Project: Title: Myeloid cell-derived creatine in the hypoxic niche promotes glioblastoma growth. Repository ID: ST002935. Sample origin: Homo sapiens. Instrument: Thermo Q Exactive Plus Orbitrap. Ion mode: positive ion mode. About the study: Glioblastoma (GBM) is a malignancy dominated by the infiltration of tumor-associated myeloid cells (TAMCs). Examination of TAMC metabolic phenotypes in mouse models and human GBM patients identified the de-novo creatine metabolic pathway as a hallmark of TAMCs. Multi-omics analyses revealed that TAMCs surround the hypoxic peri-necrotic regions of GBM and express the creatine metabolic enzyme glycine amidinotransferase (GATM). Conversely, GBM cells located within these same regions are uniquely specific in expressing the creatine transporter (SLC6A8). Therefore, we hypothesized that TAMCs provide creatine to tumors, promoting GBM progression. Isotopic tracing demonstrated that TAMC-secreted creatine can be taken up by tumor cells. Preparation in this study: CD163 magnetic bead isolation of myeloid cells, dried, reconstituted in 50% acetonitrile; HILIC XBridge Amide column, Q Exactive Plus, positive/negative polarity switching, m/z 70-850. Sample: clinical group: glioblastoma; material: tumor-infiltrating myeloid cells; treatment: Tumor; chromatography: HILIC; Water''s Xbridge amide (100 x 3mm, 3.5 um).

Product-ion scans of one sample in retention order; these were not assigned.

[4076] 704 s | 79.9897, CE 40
strong (>30%): 72.509 74.762

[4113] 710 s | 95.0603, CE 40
strong (>30%): 54.034
medium (5-30%): 95.060
weak (<5%): 52.067

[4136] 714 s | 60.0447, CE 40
strong (>30%): 52.348

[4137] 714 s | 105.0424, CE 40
strong (>30%): 51.386 58.606 73.477 76.453 83.266

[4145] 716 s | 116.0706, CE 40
strong (>30%): 70.065 116.071

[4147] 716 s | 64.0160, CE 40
strong (>30%): 50.560 51.413 51.444 51.473 51.691 51.883 52.715 53.185 53.547 54.416 55.141 55.727 56.290 59.751

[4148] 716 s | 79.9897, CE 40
strong (>30%): 52.548 57.378 60.398 67.142

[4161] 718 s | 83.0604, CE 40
strong (>30%): 56.050
medium (5-30%): 50.678 54.092 56.235 59.866

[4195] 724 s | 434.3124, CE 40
strong (>30%): 59.061

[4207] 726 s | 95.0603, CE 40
strong (>30%): 54.034 95.060
medium (5-30%): 66.149 85.689 92.484

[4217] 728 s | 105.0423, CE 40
strong (>30%): 52.789 53.713 56.672 79.583 80.398 81.120 89.052 100.776

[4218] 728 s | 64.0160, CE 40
strong (>30%): 54.388 57.530 60.397

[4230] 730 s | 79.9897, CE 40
strong (>30%): 51.704 56.057 76.863

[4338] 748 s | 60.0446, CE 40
strong (>30%): 50.124 54.348 54.511

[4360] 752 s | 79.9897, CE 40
strong (>30%): 56.260 70.572

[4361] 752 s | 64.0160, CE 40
strong (>30%): 56.246 56.643 61.654 61.756

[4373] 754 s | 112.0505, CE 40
strong (>30%): 112.051
medium (5-30%): 54.245

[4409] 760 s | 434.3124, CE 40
strong (>30%): 59.061

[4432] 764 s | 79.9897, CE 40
strong (>30%): 60.902 64.160

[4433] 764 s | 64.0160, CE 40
strong (>30%): 62.646 64.228

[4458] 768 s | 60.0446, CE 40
strong (>30%): 60.045 60.064
medium (5-30%): 60.058

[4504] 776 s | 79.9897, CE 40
strong (>30%): 74.710

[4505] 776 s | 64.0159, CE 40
strong (>30%): 54.555

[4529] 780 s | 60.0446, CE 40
strong (>30%): 54.906

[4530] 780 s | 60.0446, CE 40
strong (>30%): 60.045
weak (<5%): 51.966

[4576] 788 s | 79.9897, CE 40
strong (>30%): 50.160 50.221 50.615 50.905 53.349 55.786

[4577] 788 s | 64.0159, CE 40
strong (>30%): 51.005 51.299 64.019

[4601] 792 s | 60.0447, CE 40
strong (>30%): 60.045
weak (<5%): 54.070

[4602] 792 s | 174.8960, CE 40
strong (>30%): 87.044 93.856 130.099 147.095

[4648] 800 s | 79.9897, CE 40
strong (>30%): 55.742 59.344 62.274 68.006 71.025

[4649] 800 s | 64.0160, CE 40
strong (>30%): 56.146

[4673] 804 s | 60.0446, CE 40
strong (>30%): 60.045 60.064
medium (5-30%): 60.058
weak (<5%): 59.009

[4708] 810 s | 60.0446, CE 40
strong (>30%): 51.957 53.400

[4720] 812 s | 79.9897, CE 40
strong (>30%): 57.216 66.629 67.257 70.146 70.767

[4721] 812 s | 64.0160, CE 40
strong (>30%): 52.352 55.694 60.504

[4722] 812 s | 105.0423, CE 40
strong (>30%): 57.347 78.060 80.160 86.267 88.682 96.966

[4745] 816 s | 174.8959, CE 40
strong (>30%): 71.034 75.954 148.904

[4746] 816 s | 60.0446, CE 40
strong (>30%): 60.045
weak (<5%): 53.080

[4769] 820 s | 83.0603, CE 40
strong (>30%): 56.050
medium (5-30%): 76.018 79.300

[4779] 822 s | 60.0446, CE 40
strong (>30%): 55.631

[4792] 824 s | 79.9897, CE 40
strong (>30%): 62.281 63.643 64.423 64.896 68.762

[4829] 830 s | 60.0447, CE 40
strong (>30%): 60.045 60.064
medium (5-30%): 60.058

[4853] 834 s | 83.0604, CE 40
strong (>30%): 56.050
medium (5-30%): 51.223 58.072 68.538

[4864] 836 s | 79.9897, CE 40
strong (>30%): 51.243

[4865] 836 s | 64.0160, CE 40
strong (>30%): 55.397 55.990

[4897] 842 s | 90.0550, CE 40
strong (>30%): 72.081
medium (5-30%): 90.055

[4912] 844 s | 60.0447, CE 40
strong (>30%): 60.045 60.064
medium (5-30%): 60.058

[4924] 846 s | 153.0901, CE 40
strong (>30%): 59.061

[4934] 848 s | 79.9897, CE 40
strong (>30%): 53.832 56.403 64.487 66.398 69.932 75.920

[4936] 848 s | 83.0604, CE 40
strong (>30%): 56.050
medium (5-30%): 59.340

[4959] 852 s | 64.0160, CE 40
strong (>30%): 58.650

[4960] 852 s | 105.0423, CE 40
strong (>30%): 50.669 60.684 64.016 79.221 90.362 90.391

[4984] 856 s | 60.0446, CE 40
strong (>30%): 60.045
weak (<5%): 51.982

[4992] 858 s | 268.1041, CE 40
strong (>30%): 136.062

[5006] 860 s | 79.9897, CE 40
strong (>30%): 51.376 57.167 66.850

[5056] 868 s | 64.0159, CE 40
strong (>30%): 52.813 60.768

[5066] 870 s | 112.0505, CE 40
strong (>30%): 112.050
medium (5-30%): 63.089

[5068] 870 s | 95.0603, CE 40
strong (>30%): 54.034 95.060
medium (5-30%): 74.939

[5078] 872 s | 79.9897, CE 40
strong (>30%): 60.307 63.031 72.799

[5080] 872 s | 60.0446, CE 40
strong (>30%): 60.045 60.064
medium (5-30%): 60.058

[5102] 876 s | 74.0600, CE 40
strong (>30%): 58.065

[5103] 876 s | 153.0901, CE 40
strong (>30%): 59.061

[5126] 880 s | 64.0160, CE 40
strong (>30%): 50.334 55.625 59.198 60.486

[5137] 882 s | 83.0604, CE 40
strong (>30%): 56.050
medium (5-30%): 51.677 51.865 56.805 64.820 66.388 69.318 71.821

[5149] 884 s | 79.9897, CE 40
strong (>30%): 66.419

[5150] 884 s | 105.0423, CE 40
strong (>30%): 51.794 64.016 86.142

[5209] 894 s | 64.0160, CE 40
strong (>30%): 58.529

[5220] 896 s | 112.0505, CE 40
strong (>30%): 112.050
medium (5-30%): 67.913 95.024 99.011

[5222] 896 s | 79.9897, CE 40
strong (>30%): 51.648 69.789 72.765

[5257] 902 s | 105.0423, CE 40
strong (>30%): 59.418 64.016 66.240 69.657 76.574 85.303

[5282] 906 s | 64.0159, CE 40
strong (>30%): 57.806

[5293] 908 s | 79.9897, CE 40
strong (>30%): 50.280 50.484 69.339 75.015

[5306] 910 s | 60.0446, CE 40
strong (>30%): 53.786

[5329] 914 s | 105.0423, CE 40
strong (>30%): 55.297 57.180 57.901 64.016 65.294 88.047 92.215 101.678
medium (5-30%): 65.396
